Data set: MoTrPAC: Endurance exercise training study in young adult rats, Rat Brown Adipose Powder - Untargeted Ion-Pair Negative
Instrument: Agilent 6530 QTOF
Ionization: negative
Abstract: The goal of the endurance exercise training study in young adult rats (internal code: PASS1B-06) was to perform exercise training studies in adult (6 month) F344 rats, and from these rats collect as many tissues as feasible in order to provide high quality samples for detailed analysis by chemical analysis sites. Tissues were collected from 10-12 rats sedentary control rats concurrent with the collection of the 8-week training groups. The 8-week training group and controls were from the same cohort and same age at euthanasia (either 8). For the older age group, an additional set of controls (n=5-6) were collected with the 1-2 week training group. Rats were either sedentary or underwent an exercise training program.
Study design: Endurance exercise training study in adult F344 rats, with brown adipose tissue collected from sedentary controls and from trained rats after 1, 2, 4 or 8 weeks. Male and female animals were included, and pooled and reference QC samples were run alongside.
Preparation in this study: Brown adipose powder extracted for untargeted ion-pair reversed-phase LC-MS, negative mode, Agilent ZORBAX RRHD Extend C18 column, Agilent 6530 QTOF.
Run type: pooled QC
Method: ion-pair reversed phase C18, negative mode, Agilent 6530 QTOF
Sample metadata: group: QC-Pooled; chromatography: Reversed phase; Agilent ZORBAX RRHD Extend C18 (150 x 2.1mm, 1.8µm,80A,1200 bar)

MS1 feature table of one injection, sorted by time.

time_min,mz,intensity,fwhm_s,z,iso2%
13.00,469.022,3.1e3,40,-,-
13.00,471.019,2.1e3,25,-,-
13.00,431.024,2.0e3,6,-,-
13.00,440.225,1.9e3,4,-,-
13.02,428.277,3.3e3,6,-,-
13.02,455.014,3.3e3,48,-,-
13.02,775.048,2.4e3,11,-,-
13.04,547.028,5.0e3,28,1,-
13.04,639.034,3.9e3,28,-,-
13.05,497.021,3.3e3,40,-,-
13.05,507.022,2.9e3,39,-,-
13.07,623.036,5.0e3,57,-,-
13.07,343.260,2.3e3,6,-,-
13.07,156.103,2.2e3,8,-,-
13.07,614.036,1.9e3,23,-,-
13.09,669.042,4.1e3,26,-,-
13.09,644.034,2.6e3,14,-,-
13.10,563.026,5.2e3,41,-,-
13.10,609.035,5.2e3,50,-,-
13.10,637.038,4.4e3,35,-,-
13.10,495.022,3.7e3,30,1,-
13.10,143.108,3.1e3,4,-,-
13.10,332.183,3.0e3,4,-,-
13.10,401.338,3.0e3,6,-,-
13.10,835.039,2.4e3,16,-,-
13.10,423.010,2.3e3,40,-,-
13.10,634.033,2.1e3,10,-,-
13.10,425.013,2.0e3,6,-,-
13.10,632.025,1.9e3,14,-,-
13.12,577.029,5.2e3,57,-,-
13.12,545.026,5.1e3,54,-,-
13.12,591.034,4.6e3,37,-,-
13.12,619.036,4.5e3,29,-,-
13.12,559.030,4.1e3,51,-,-
13.12,517.018,3.8e3,49,-,-
13.12,473.011,3.7e3,26,-,-
13.12,503.018,3.4e3,28,-,-
13.12,451.007,2.9e3,5,-,-
13.12,461.014,2.5e3,13,-,-
13.12,602.036,2.2e3,8,-,-
13.14,251.097,8.0e3,5,-,-
13.14,519.024,5.4e3,44,-,-
13.14,593.031,4.9e3,61,-,-
13.14,541.026,4.6e3,32,-,-
13.14,673.042,4.5e3,37,-,-
13.14,385.271,4.2e3,7,-,-
13.14,499.018,3.8e3,49,-,-
13.14,527.021,3.8e3,42,1,-
13.14,539.027,3.4e3,45,-,-
13.14,467.016,3.1e3,56,-,-
13.14,493.022,3.0e3,20,-,-
13.14,475.019,2.6e3,25,-,-
13.14,445.013,2.6e3,57,-,-
13.14,849.043,2.3e3,13,-,-
13.14,443.012,2.3e3,30,-,-
13.14,552.029,2.2e3,49,-,-
13.14,534.028,2.0e3,26,-,-
13.15,615.033,5.8e3,56,-,-
13.15,561.030,5.1e3,48,1,-
13.15,487.019,4.9e3,33,-,-
13.15,603.037,4.3e3,27,1,-
13.15,543.027,4.2e3,52,-,-
13.15,575.028,4.2e3,59,1,-
13.15,481.020,2.9e3,36,-,-
13.15,479.019,2.7e3,51,-,-
13.15,447.013,2.6e3,31,-,-
13.15,415.015,2.3e3,9,-,-
13.15,600.024,2.2e3,19,-,-
13.15,566.034,2.1e3,30,-,-
13.17,583.030,6.2e3,49,-,-
13.17,589.032,5.4e3,50,-,-
13.17,595.028,5.4e3,55,1,99
13.17,553.024,4.5e3,44,-,-
13.17,513.023,4.5e3,37,-,-
13.17,378.154,4.2e3,7,-,-
13.17,509.021,3.6e3,17,-,-
13.17,525.026,3.5e3,26,-,-
13.17,375.180,3.4e3,4,-,-
13.17,465.016,3.1e3,52,-,-
13.17,656.046,3.0e3,71,-,-
13.17,670.040,2.8e3,23,-,-
13.17,419.005,2.5e3,30,-,-
13.17,841.048,2.4e3,22,1,-
13.17,642.040,2.4e3,14,-,-
13.17,548.023,2.4e3,5,-,-
13.17,626.031,2.1e3,12,-,-
13.17,839.045,2.1e3,17,-,-
13.17,435.014,1.9e3,31,-,-
13.17,917.054,1.9e3,27,-,-
13.19,551.029,6.3e3,40,-,-
13.19,585.027,4.3e3,68,-,-
13.19,717.043,3.8e3,30,-,-
13.19,463.010,3.4e3,18,-,-
13.19,668.043,2.1e3,8,-,-
13.19,722.047,2.0e3,22,-,-
13.20,579.031,5.6e3,39,1,-
13.20,627.033,5.5e3,59,-,-
13.20,605.033,4.9e3,40,1,100
13.20,557.028,4.2e3,28,-,-
13.20,571.031,3.9e3,42,-,-
13.20,511.019,3.6e3,39,-,-
13.20,503.013,3.3e3,30,-,-
13.20,489.019,2.8e3,7,-,-
13.20,582.026,2.5e3,44,-,-
13.20,758.051,2.1e3,18,-,-
13.22,805.038,3.1e3,8,-,-
13.22,493.016,3.0e3,26,-,-
13.22,857.046,2.5e3,18,-,-
13.22,431.010,2.4e3,19,-,-
13.22,453.008,2.3e3,44,-,-
13.22,433.006,2.2e3,25,-,-
13.22,712.045,2.0e3,15,-,-
13.22,897.041,2.0e3,23,-,-
13.24,531.022,5.1e3,55,-,-
13.24,657.036,4.8e3,58,-,-
13.24,523.012,4.5e3,52,-,-
13.24,649.035,4.5e3,49,-,-
13.24,603.030,4.1e3,19,-,-
13.24,515.023,4.1e3,34,-,-
13.24,485.013,3.2e3,52,-,-
13.24,451.011,2.7e3,18,-,-
13.24,674.051,2.5e3,13,-,-
13.24,666.037,2.4e3,28,-,-
13.24,905.052,2.3e3,16,-,-
13.24,684.046,2.3e3,21,-,-
13.24,875.052,2.2e3,18,-,-
13.24,584.033,2.2e3,32,-,-
13.24,598.041,2.1e3,32,-,-
13.25,677.034,5.1e3,65,-,-
13.25,621.031,5.0e3,69,-,-
13.25,471.012,2.7e3,24,-,-
13.25,427.008,2.3e3,30,-,-
13.25,626.041,2.3e3,13,-,-
13.25,560.031,2.1e3,28,-,-
13.25,538.017,2.1e3,28,-,-
13.27,537.020,6.4e3,42,-,-
13.27,549.021,5.4e3,40,-,-
13.27,629.029,5.0e3,32,-,-
13.27,529.027,4.6e3,35,-,-
13.27,573.028,4.1e3,43,-,-
13.27,483.012,3.6e3,32,-,-
13.27,710.047,2.3e3,9,-,-
13.27,381.008,2.0e3,11,-,-
13.29,757.034,3.7e3,22,-,-
13.29,513.015,3.7e3,34,-,-
13.29,525.020,3.4e3,22,-,-
13.29,634.035,3.1e3,30,-,-
13.29,642.047,2.8e3,10,-,-
13.29,742.045,2.5e3,21,-,-
13.29,598.030,2.4e3,17,-,-
13.29,516.027,2.0e3,6,-,-
13.30,565.029,5.6e3,47,-,-
13.30,581.025,5.5e3,54,-,-
13.30,659.035,4.9e3,67,-,-
13.30,607.031,4.2e3,11,-,-
13.30,529.019,4.0e3,44,1,-
13.30,789.038,4.0e3,22,-,-
13.30,835.051,3.5e3,42,-,-
13.30,676.048,2.7e3,6,-,-
13.30,865.047,2.6e3,21,-,-
13.32,501.022,3.7e3,40,-,-
13.32,521.015,3.2e3,32,-,-
13.32,600.032,2.6e3,26,-,-
13.32,578.037,2.5e3,32,-,-
13.32,586.024,2.4e3,39,-,-
13.32,899.056,2.3e3,14,-,-
13.32,418.998,2.1e3,21,-,-
13.32,686.043,2.1e3,23,-,-
13.32,802.055,2.0e3,20,-,-
13.34,587.022,6.4e3,47,1,-
13.34,569.025,6.4e3,50,-,-
13.34,647.039,5.7e3,21,-,-
13.34,611.033,5.7e3,52,-,-
13.34,625.034,4.7e3,51,-,-
13.34,737.037,4.2e3,9,-,-
13.34,736.040,2.4e3,14,-,-
13.34,887.056,2.2e3,44,-,-
13.34,903.062,2.2e3,44,-,-
13.34,425.004,2.1e3,27,-,-
13.34,935.057,2.0e3,16,-,-
13.34,580.031,2.0e3,7,-,-
13.34,718.056,1.9e3,8,-,-
13.35,613.026,5.7e3,68,1,-
13.35,759.039,5.4e3,52,-,-
13.35,661.036,5.4e3,48,-,-
13.35,643.036,5.0e3,56,-,-
13.35,721.039,4.9e3,35,-,-
13.35,823.048,4.1e3,47,-,-
13.35,847.053,3.4e3,37,-,-
13.35,626.031,3.3e3,5,-,-
13.35,401.005,3.1e3,19,-,-
13.35,489.012,3.0e3,43,-,-
13.35,594.029,2.9e3,41,-,-
13.35,871.053,2.9e3,21,-,-
13.35,867.050,2.8e3,22,-,-
13.35,431.001,2.7e3,8,-,-
13.35,674.044,2.6e3,30,-,-
13.35,624.039,2.5e3,10,-,-
13.35,891.062,2.2e3,36,-,-
13.35,437.004,2.1e3,15,-,-
13.35,550.018,2.0e3,49,-,-
13.35,812.037,1.9e3,9,-,-
13.37,601.029,6.7e3,45,1,-
13.37,651.031,5.9e3,52,1,-
13.37,709.037,5.6e3,53,-,-
13.37,555.019,5.5e3,52,1,-
13.37,505.015,5.3e3,46,-,-
13.37,473.007,5.1e3,13,-,-
13.37,599.026,5.0e3,59,-,-
13.37,639.035,5.0e3,64,1,99
13.37,547.019,4.8e3,28,1,-
13.37,671.038,4.6e3,57,-,-
13.37,805.047,4.6e3,47,-,-
13.37,591.027,4.6e3,20,1,-
13.37,653.040,4.6e3,49,1,-
13.37,617.030,4.4e3,46,1,-
13.37,837.051,3.8e3,46,-,-
13.37,829.049,3.7e3,43,-,-
13.37,501.012,3.5e3,17,-,-
13.37,841.052,3.5e3,30,1,-
13.37,839.043,3.4e3,9,-,-
13.37,457.009,3.2e3,38,-,-
13.37,477.011,3.2e3,26,-,-
13.37,865.063,3.2e3,30,-,-
13.37,608.035,3.1e3,37,-,-
13.37,853.046,3.1e3,23,-,-
13.37,451.003,2.9e3,19,-,-
13.37,720.046,2.7e3,35,-,-
13.37,708.052,2.6e3,7,-,-
13.37,778.042,2.6e3,26,-,-
13.37,606.029,2.4e3,18,-,-
13.37,441.008,2.2e3,21,-,-
13.37,913.056,2.1e3,22,-,-
13.37,407.003,2.1e3,24,-,-
13.39,703.041,4.9e3,37,-,-
13.39,491.007,4.3e3,37,-,-
13.39,785.046,4.3e3,46,-,-
13.39,801.047,4.2e3,47,-,-
13.39,573.019,3.8e3,15,1,-
13.39,539.015,3.5e3,31,-,-
13.39,463.007,3.1e3,14,-,-
13.39,630.032,3.1e3,31,-,-
13.39,612.033,3.0e3,40,-,-
13.39,724.036,2.7e3,10,-,-
13.39,620.036,2.6e3,34,-,-
13.39,596.027,2.5e3,24,-,-
13.39,688.049,2.4e3,22,-,-
13.39,441.002,2.3e3,14,-,-
13.39,881.057,2.3e3,40,-,-
13.39,417.006,2.2e3,31,-,-
13.39,590.033,2.1e3,26,-,-
13.39,546.031,2.0e3,26,-,-
13.40,685.038,4.4e3,62,-,-
13.40,515.014,4.1e3,24,-,-
13.40,646.034,3.6e3,41,-,-
13.40,475.010,3.3e3,9,-,-
13.40,658.041,3.0e3,56,-,-
13.40,638.033,2.9e3,31,-,-
13.40,666.040,2.9e3,21,-,-
13.40,790.048,2.6e3,17,-,-
13.40,439.008,2.6e3,33,-,-
13.40,459.010,2.4e3,5,-,-
13.40,570.025,2.3e3,19,-,-
13.40,889.057,2.3e3,54,-,-
13.40,877.061,2.2e3,30,-,-
13.40,398.997,2.1e3,11,-,-
13.42,619.025,5.9e3,46,-,-
13.42,691.039,5.3e3,52,-,-
13.42,567.015,4.3e3,31,-,-
13.42,559.019,4.0e3,25,-,-
13.42,705.044,4.0e3,44,-,-
13.42,509.013,3.5e3,23,-,-
13.42,825.050,3.4e3,33,-,-
13.42,495.014,3.2e3,28,-,-
13.42,855.053,3.1e3,48,-,-
13.42,859.052,2.8e3,32,1,-
13.42,443.003,2.0e3,10,-,-
13.42,909.062,2.0e3,34,-,-
13.44,631.026,5.1e3,68,-,-
13.44,655.036,5.0e3,52,-,-
13.44,712.042,2.7e3,5,-,-
13.44,610.033,2.6e3,33,-,-
13.44,529.061,2.5e3,12,-,-
13.44,702.044,2.5e3,25,-,-
13.44,471.005,2.3e3,19,-,-
13.45,769.217,6.2e3,5,1,-
13.45,637.028,5.1e3,13,-,-
13.45,635.029,4.5e3,13,-,-
13.45,458.239,4.5e3,5,-,-
13.45,939.169,4.0e3,5,-,-
13.45,1024.148,3.5e3,6,-,-
13.45,648.036,3.1e3,38,-,-
13.45,1194.102,3.1e3,4,-,-
13.45,1109.125,2.8e3,5,-,-
13.45,616.032,2.8e3,47,-,-
13.45,871.061,2.5e3,32,1,-
13.45,893.064,2.2e3,44,-,-
13.47,684.239,7.8e3,5,1,-
13.47,773.043,5.2e3,50,1,-
13.47,892.211,5.1e3,5,-,-
13.47,854.195,5.0e3,5,-,-
13.47,555.354,4.0e3,5,-,-
13.47,821.047,4.0e3,50,-,-
13.47,690.043,3.2e3,37,-,-
13.47,676.047,2.8e3,6,-,-
13.47,879.060,2.4e3,53,1,-
13.49,727.036,5.4e3,32,-,-
13.49,763.039,5.1e3,44,-,-
13.49,831.054,3.6e3,47,-,-
13.49,869.057,3.4e3,40,-,-
13.49,738.047,3.4e3,29,-,-
13.49,833.052,3.3e3,42,-,-
13.49,706.047,3.1e3,33,-,-
13.49,863.055,2.7e3,34,-,-
13.49,600.022,2.6e3,28,-,-
13.49,786.054,2.4e3,34,-,-
13.49,475.007,2.3e3,7,-,-
13.49,923.062,1.9e3,40,-,-
13.49,566.026,1.9e3,21,-,-
13.50,817.049,4.5e3,47,-,-
13.50,673.030,4.5e3,34,-,-
13.50,815.045,3.7e3,33,-,-
13.50,561.018,3.5e3,19,-,-
13.50,632.029,3.4e3,24,-,-
13.50,642.039,3.4e3,36,-,-
13.50,596.035,3.2e3,24,-,-
13.50,722.047,3.1e3,24,-,-
13.50,545.015,2.9e3,15,1,-
13.50,654.035,2.8e3,8,-,-
13.50,867.062,2.5e3,28,-,-
13.50,883.059,2.4e3,52,1,110
13.50,895.057,2.3e3,57,-,-
13.50,824.051,2.2e3,39,-,-
13.50,534.023,2.0e3,24,-,-
13.52,316.921,7.8e3,83,-,-
13.52,645.031,5.7e3,66,-,-
13.52,729.039,5.3e3,57,-,-
13.52,723.040,5.3e3,57,1,91
13.52,769.045,5.0e3,49,-,-
13.52,699.034,4.6e3,60,-,-
13.52,795.047,4.2e3,25,-,-
13.52,839.055,3.7e3,32,-,-
13.52,849.053,3.4e3,36,1,86
13.52,853.057,3.3e3,21,-,-
13.52,740.046,3.1e3,42,-,-
13.52,636.035,2.7e3,37,-,-
13.52,736.049,2.5e3,26,-,-
13.52,624.032,2.2e3,21,-,-
13.54,665.035,5.5e3,53,-,-
13.54,755.044,5.4e3,48,-,-
13.54,675.036,5.3e3,54,1,-
13.54,771.045,5.2e3,50,-,-
13.54,743.040,5.2e3,49,1,102
13.54,637.019,5.2e3,24,-,-
13.54,527.298,5.0e3,6,1,-
13.54,577.018,4.4e3,18,-,-
13.54,797.047,4.3e3,49,1,100
13.54,595.022,3.9e3,18,-,-
13.54,557.017,3.8e3,13,-,-
13.54,813.049,3.7e3,53,-,-
13.54,688.042,3.2e3,17,-,-
13.54,680.037,2.9e3,35,-,-
13.54,670.043,2.6e3,30,-,-
13.54,588.022,2.4e3,22,-,-
13.54,469.008,2.2e3,16,-,-
13.55,633.034,6.3e3,47,-,-
13.55,713.033,6.1e3,50,-,-
13.55,741.040,6.0e3,55,-,-
13.55,669.028,5.9e3,39,-,-
13.55,464.301,5.7e3,5,-,-
13.55,663.030,5.7e3,55,-,-
13.55,241.145,5.6e3,5,-,-
13.55,747.042,5.4e3,43,1,81
13.55,779.047,5.3e3,40,-,-
13.55,757.041,5.1e3,34,-,-
13.55,705.034,5.0e3,20,-,-
13.55,681.030,4.8e3,47,1,-
13.55,641.030,4.8e3,15,-,-
13.55,789.048,4.7e3,26,-,-
13.55,717.037,4.7e3,37,-,-
13.55,322.170,4.7e3,4,-,-
13.55,731.037,4.7e3,54,1,-
13.55,761.044,4.7e3,49,1,-
13.55,667.035,4.6e3,34,-,-
13.55,649.023,4.6e3,19,1,-
13.55,793.047,4.2e3,45,-,-
13.55,781.047,4.0e3,35,1,-
13.55,603.018,3.8e3,21,-,-
13.55,827.051,3.4e3,50,-,-
13.55,845.051,3.2e3,35,-,-
13.55,660.042,3.1e3,43,-,-
13.55,672.042,3.0e3,38,-,-
13.55,543.014,3.0e3,14,-,-
13.55,857.059,2.9e3,32,-,-
13.55,861.057,2.7e3,45,-,-
13.55,802.057,2.6e3,13,-,-
13.55,768.057,2.5e3,18,-,-
13.55,620.026,2.4e3,13,-,-
13.55,875.059,2.2e3,27,-,-
13.55,848.058,2.2e3,18,-,-
